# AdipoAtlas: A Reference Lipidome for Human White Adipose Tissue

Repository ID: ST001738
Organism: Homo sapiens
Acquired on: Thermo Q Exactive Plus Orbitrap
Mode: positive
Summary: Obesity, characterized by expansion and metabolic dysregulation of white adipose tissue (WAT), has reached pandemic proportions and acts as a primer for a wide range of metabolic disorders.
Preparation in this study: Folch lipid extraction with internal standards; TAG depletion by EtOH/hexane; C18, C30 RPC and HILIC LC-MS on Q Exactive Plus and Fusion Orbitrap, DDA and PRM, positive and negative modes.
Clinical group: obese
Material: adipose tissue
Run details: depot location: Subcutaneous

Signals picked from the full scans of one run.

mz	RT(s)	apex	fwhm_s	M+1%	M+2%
817.070	387	2.0e5	8	-	-
217.050	387	1.9e5	7	-	-
230.248	388	6.7e5	8	-	-
183.062	388	5.0e5	13	-	-
300.946	388	2.8e5	4	-	-
425.785	388	1.9e5	8	-	-
758.607	388	9.6e5	7	-	-
158.973	388	6.6e5	15	-	-
778.065	388	2.5e5	6	-	-
182.032	388	2.1e5	17	-	-
769.559	389	4.8e5	7	-	-
928.563	389	4.3e5	4	42	-
801.087	389	3.2e5	7	63	-
1170.360	389	2.6e5	4	103	-
1171.870	389	2.1e5	3	-	-
842.559	389	2.0e5	4	-	-
780.531	389	2.4e6	6	47	-
786.569	389	1.4e6	3	105	-
848.576	389	7.3e5	7	53	72
785.559	389	6.8e5	4	124	-
176.023	389	3.9e5	16	-	-
765.057	389	2.7e5	4	-	-
1156.848	389	2.2e5	2	137	-
846.559	390	1.7e6	6	52	-
165.051	390	1.3e6	18	-	-
807.068	390	9.8e5	8	-	-
390.764	390	7.6e5	5	48	-
822.598	390	5.9e5	7	-	-
474.291	390	4.8e5	10	53	-
893.605	390	3.0e5	7	-	-
1191.868	390	2.8e5	4	102	-
862.533	390	2.7e5	4	-	-
866.557	390	2.5e5	3	-	-
791.541	390	2.4e5	8	-	-
1177.350	390	2.3e5	5	95	-
888.570	390	1.4e6	5	56	-
799.576	390	5.7e5	9	98	-
755.542	390	5.6e5	6	-	-
840.543	390	4.2e5	6	-	-
776.521	390	4.1e5	4	56	40
